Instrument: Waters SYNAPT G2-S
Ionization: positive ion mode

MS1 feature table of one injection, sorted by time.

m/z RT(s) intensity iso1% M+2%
594.948 344 2.4e3 - -
382.255 347 2.5e3 - -
684.427 347 2.1e3 - -
648.382 352 2.3e3 - -
414.233 352 2.1e3 - -
651.466 352 2.1e3 - -
486.306 355 3.1e3 - -
319.227 355 2.6e3 - -
626.424 355 2.4e3 - -
447.346 358 3.1e3 - -
711.441 358 2.4e3 - -
551.345 358 2.3e3 - -
548.729 358 2.3e3 - -
421.329 358 2.3e3 - -
243.123 361 2.6e3 - -
678.447 364 2.3e3 - -
680.412 364 2.3e3 - -
158.097 367 3.2e3 - -
471.332 367 2.7e3 - -
599.883 367 2.4e3 - -
622.397 367 2.2e3 - -
943.635 367 2.1e3 - -
604.412 370 2.7e3 - -
595.874 370 2.4e3 - -
678.475 370 2.3e3 - -
289.253 370 2.1e3 - -
662.415 373 2.3e3 - -
749.965 376 2.4e3 - -
316.264 381 2.6e3 - -
117.023 381 2.4e3 - -
534.051 384 2.4e3 - -
449.365 384 2.2e3 - -
499.316 387 2.6e3 - -
549.339 387 2.4e3 - -
224.129 390 2.6e3 - -
513.369 390 2.2e3 - -
453.211 393 2.3e3 - -
773.618 393 2.2e3 - -
302.248 396 2.5e3 - -
763.472 396 2.5e3 - -
489.817 396 2.4e3 - -
588.369 396 2.4e3 - -
578.372 399 2.6e3 - -
103.956 399 2.5e3 - -
614.410 399 2.1e3 - -
355.283 402 2.4e3 - -
319.227 402 2.3e3 - -
640.536 402 2.2e3 - -
936.571 405 2.7e3 - -
491.307 405 2.5e3 - -
528.405 405 2.5e3 - -
626.423 405 2.5e3 - -
243.123 405 2.3e3 - -
240.172 409 2.8e3 - -
502.815 409 2.7e3 - -
355.222 409 2.1e3 - -
563.403 413 3.4e3 - -
519.377 413 2.8e3 - -
241.204 413 2.7e3 - -
821.572 413 2.4e3 - -
503.317 416 4.5e3 - -
684.426 416 2.4e3 - -
960.595 416 2.4e3 - -
433.285 416 2.3e3 - -
595.872 419 2.5e3 - -
604.411 419 2.5e3 - -
513.369 419 2.4e3 - -
678.448 422 2.2e3 - -
216.129 425 2.8e3 - -
667.915 425 2.7e3 - -
133.068 425 2.6e3 - -
382.255 425 2.2e3 - -
546.397 428 2.5e3 - -
437.278 428 2.3e3 - -
749.965 428 2.2e3 - -
535.836 428 2.2e3 - -
996.604 431 2.1e3 - -
543.842 434 2.8e3 - -
372.231 434 2.6e3 - -
363.311 434 2.5e3 - -
556.442 438 3.0e3 - -
352.254 438 2.3e3 - -
164.129 441 3.6e3 - -
612.556 441 2.4e3 - -
489.817 444 2.6e3 - -
614.410 444 2.5e3 - -
665.421 444 2.2e3 - -
117.023 451 2.3e3 - -
636.384 451 2.3e3 - -
169.117 451 2.2e3 - -
372.185 451 2.2e3 - -
549.339 454 2.4e3 - -
133.102 457 2.4e3 - -
172.170 457 2.2e3 - -
219.139 457 2.1e3 - -
355.221 457 2.1e3 - -
421.340 460 2.4e3 - -
517.312 460 2.1e3 - -
385.234 460 2.1e3 - -
650.968 463 2.8e3 - -
533.717 463 2.7e3 - -
133.068 463 2.6e3 - -
594.946 463 2.4e3 - -
595.874 470 2.5e3 - -
210.160 470 2.4e3 - -
415.273 473 4.3e3 - -
519.380 473 3.2e3 - -
943.635 473 2.3e3 - -
711.440 479 2.4e3 - -
1040.630 479 2.2e3 - -
638.572 483 3.3e3 - -
662.415 483 2.8e3 - -
239.090 483 2.2e3 - -
599.882 486 2.6e3 - -
437.207 489 2.5e3 - -
678.449 489 2.4e3 - -
680.413 489 2.3e3 - -
513.370 489 2.2e3 - -
168.150 492 2.9e3 - -
200.074 492 2.7e3 - -
578.372 492 2.6e3 - -
352.254 492 2.3e3 - -
626.422 496 2.6e3 - -
363.311 496 2.6e3 - -
720.448 499 2.8e3 - -
210.160 499 2.4e3 - -
137.108 502 3.2e3 - -
678.475 505 2.5e3 - -
338.231 508 2.2e3 - -
920.558 508 2.2e3 - -
1156.699 511 2.3e3 - -
249.185 511 2.2e3 - -
316.264 518 2.5e3 - -
129.103 518 2.4e3 - -
421.336 518 2.4e3 - -
635.391 518 2.2e3 - -
494.566 521 6.7e3 - -
403.362 521 2.9e3 - -
252.144 521 2.5e3 - -
621.895 521 2.1e3 - -
355.283 528 2.5e3 - -
551.344 528 2.4e3 - -
503.312 531 4.5e3 - -
495.570 534 2.6e3 - -
343.297 534 2.3e3 - -
836.590 534 2.3e3 - -
240.172 537 2.6e3 - -
385.234 537 2.3e3 - -
372.185 540 2.3e3 - -
569.381 543 2.4e3 - -
175.148 543 2.4e3 - -
226.181 543 2.2e3 - -
585.358 546 2.5e3 - -
603.908 546 2.4e3 - -
600.466 546 2.1e3 - -
172.170 550 2.4e3 - -
534.345 554 2.6e3 - -
225.180 554 2.4e3 - -
513.369 557 2.5e3 - -
588.369 557 2.5e3 - -
382.255 557 2.3e3 - -
341.265 560 2.8e3 - -
1040.630 563 2.2e3 - -
848.516 566 2.5e3 - -
595.873 569 2.6e3 - -
549.339 569 2.5e3 - -
502.815 572 2.5e3 - -
546.398 575 2.4e3 - -
249.186 575 2.4e3 - -
821.572 575 2.3e3 - -
491.307 575 2.2e3 - -
416.253 575 2.2e3 - -
301.216 578 2.2e3 - -
252.144 583 2.6e3 - -
525.325 583 2.6e3 - -
540.447 583 2.4e3 - -
338.231 583 2.3e3 - -
562.358 583 2.3e3 - -
650.969 586 2.9e3 - -
267.159 586 2.6e3 - -
720.449 586 2.3e3 - -
133.102 589 2.7e3 - -
543.842 589 2.4e3 - -
610.577 589 2.2e3 - -
129.103 592 2.5e3 - -
441.325 592 2.5e3 - -
216.129 595 2.6e3 - -
604.411 595 2.5e3 - -
225.180 595 2.3e3 - -
415.272 598 4.6e3 - -
577.868 598 3.1e3 - -
735.986 598 2.8e3 - -
636.385 598 2.4e3 - -
226.181 601 2.3e3 - -
678.446 601 2.1e3 - -
634.450 604 2.7e3 - -
169.117 607 2.3e3 - -
771.476 607 2.3e3 - -
594.946 612 2.6e3 - -
210.160 612 2.5e3 - -
711.439 612 2.4e3 - -
437.235 615 2.4e3 - -
622.397 615 2.3e3 - -
749.964 615 2.3e3 - -
662.414 615 2.1e3 - -
254.248 618 2.4e3 - -
173.992 618 2.4e3 - -
117.023 618 2.4e3 - -
528.405 621 2.7e3 - -
491.374 621 2.2e3 - -
744.582 621 2.1e3 - -
195.149 624 2.5e3 - -
519.042 624 2.5e3 124 -
591.362 624 2.4e3 - -
848.515 627 2.4e3 - -
684.427 627 2.3e3 - -
421.334 627 2.3e3 - -
194.119 630 3.3e3 - -
533.717 630 2.5e3 - -
243.123 633 2.5e3 - -
118.123 636 2.8e3 - -
437.208 647 2.4e3 - -
684.427 647 2.3e3 - -
763.470 647 2.3e3 - -
590.424 650 2.7e3 - -
491.372 650 2.3e3 - -
355.223 650 2.2e3 - -
680.411 650 2.2e3 - -
415.273 653 4.4e3 - -
651.466 653 2.5e3 - -
240.171 653 2.4e3 - -
540.344 653 2.3e3 - -
678.448 659 2.4e3 - -
420.318 662 2.6e3 - -
599.882 662 2.6e3 - -
960.595 662 2.3e3 - -
172.170 662 2.3e3 - -
129.103 665 2.5e3 - -
254.248 665 2.4e3 - -
491.307 665 2.3e3 - -
857.599 670 2.5e3 - -
175.148 670 2.5e3 - -
626.422 673 2.4e3 - -
600.466 673 2.4e3 - -
693.622 676 3.7e3 - -
221.139 676 3.0e3 - -
603.909 676 2.5e3 - -
267.159 676 2.5e3 - -
385.234 676 2.3e3 - -
174.128 679 2.8e3 - -
773.617 679 2.2e3 - -
502.814 682 2.7e3 - -
543.841 682 2.3e3 - -
151.097 685 2.6e3 - -
519.389 688 3.3e3 - -
540.446 688 2.6e3 - -
778.548 688 2.4e3 - -
722.502 691 2.7e3 - -
125.987 694 2.8e3 - -
590.423 694 2.7e3 - -
534.346 694 2.4e3 - -
403.361 699 2.7e3 - -
474.863 699 2.7e3 - -
591.363 699 2.3e3 - -
175.148 705 2.7e3 - -
243.123 705 2.3e3 - -
622.398 705 2.3e3 - -
524.603 708 4.9e3 - -
780.633 708 4.1e3 55 -
736.540 708 3.8e3 - -
528.404 708 2.7e3 - -
533.717 708 2.6e3 - -
200.074 711 2.6e3 - -
648.381 711 2.6e3 - -
709.496 711 2.5e3 - -
546.396 711 2.3e3 - -
489.816 711 2.3e3 - -
252.144 711 2.2e3 - -
561.449 714 3.3e3 - -
604.412 714 2.7e3 - -
254.248 714 2.7e3 - -
319.227 714 2.5e3 - -
195.149 714 2.3e3 - -
521.456 717 3.3e3 - -
578.420 720 2.9e3 - -
224.129 720 2.6e3 - -
600.464 720 2.4e3 - -
355.222 720 2.2e3 - -
533.456 723 3.0e3 - -
563.407 728 3.6e3 - -
665.421 728 2.6e3 - -
310.236 728 2.6e3 - -
491.307 728 2.5e3 - -
355.283 734 2.7e3 - -
194.119 737 3.0e3 - -
195.149 737 2.5e3 - -
453.211 737 2.5e3 - -
691.490 737 2.3e3 - -
437.236 740 2.3e3 - -
534.345 743 2.4e3 - -
216.129 749 2.9e3 - -
471.331 749 2.4e3 - -
1169.857 752 4.3e3 - -
563.415 757 3.8e3 - -
316.264 757 2.4e3 - -
174.128 757 2.3e3 - -
302.248 757 2.3e3 - -
711.438 760 2.3e3 - -
331.215 766 3.2e3 - -
509.456 766 2.9e3 - -
224.129 772 2.2e3 - -
240.171 775 2.3e3 - -
491.305 778 2.4e3 - -
216.129 778 2.4e3 - -
599.881 781 2.5e3 - -
778.548 781 2.4e3 - -
226.181 781 2.4e3 - -
578.372 786 2.6e3 - -
104.108 789 2.9e3 - -
1024.620 804 3.7e3 - -
503.313 807 5.3e3 - -
799.556 810 6.4e3 72 -
591.437 810 6.0e3 - -
614.483 810 4.2e3 - -
546.397 810 4.2e3 - -
512.415 810 4.1e3 - -
540.446 810 4.0e3 - -
358.368 815 8.0e3 - -
964.713 815 7.7e3 59 -
1052.766 815 7.6e3 - -
1140.818 815 7.1e3 67 -
513.384 815 7.1e3 - -
1096.793 815 7.0e3 78 -
1008.739 815 6.9e3 - -
628.954 815 6.7e3 - -
548.393 815 6.6e3 - -
920.687 815 6.6e3 - -
1184.844 815 6.4e3 65 -
876.660 815 6.0e3 - -
857.602 815 5.3e3 - -
251.048 815 5.0e3 - -
556.442 815 4.2e3 - -
578.420 815 4.0e3 - -
606.942 818 8.0e3 92 -
503.325 818 7.4e3 - -
691.959 818 7.2e3 89 -
673.487 818 7.1e3 - -
669.946 818 7.1e3 92 -
788.606 818 6.6e3 - -
625.921 818 6.6e3 77 -
647.933 818 6.4e3 90 -
713.972 818 6.3e3 98 -
735.985 818 6.2e3 85 -
650.967 818 6.1e3 100 -
832.633 818 5.9e3 - -
744.580 818 5.0e3 - -
603.907 818 4.9e3 - -
695.495 818 4.8e3 - -
491.373 818 4.4e3 - -
496.876 821 8.3e3 76 -
584.928 821 8.3e3 94 -
256.263 821 7.7e3 - -
617.452 821 7.4e3 - -
529.371 821 5.8e3 - -
474.863 821 4.9e3 - -
613.480 821 4.9e3 - -
1189.783 821 4.7e3 - -
656.538 821 4.6e3 - -
687.515 821 4.6e3 - -
706.494 821 4.5e3 - -
1145.757 821 4.5e3 - -
614.408 821 3.8e3 - -
279.159 824 7.7e3 - -
601.478 824 7.6e3 - -
167.034 824 7.5e3 - -
447.346 824 5.8e3 - -
906.684 824 5.3e3 - -
561.488 827 6.5e3 - -
640.535 827 5.9e3 - -
427.283 827 5.4e3 - -
713.528 827 4.5e3 - -
360.324 827 4.4e3 - -
505.424 827 4.1e3 - -
336.326 830 7.8e3 - -
71.086 830 7.3e3 - -
677.477 830 6.0e3 - -
596.508 830 5.1e3 - -
639.489 830 5.1e3 - -
421.332 830 5.0e3 - -
293.175 830 4.6e3 - -
250.178 830 4.0e3 - -
552.487 833 5.0e3 - -
85.101 836 6.6e3 - -
433.331 836 6.5e3 - -
226.217 836 4.7e3 - -
141.164 836 4.5e3 - -
521.385 836 4.2e3 - -
916.743 839 5.7e3 - -
449.363 839 5.4e3 - -
477.304 839 4.7e3 - -
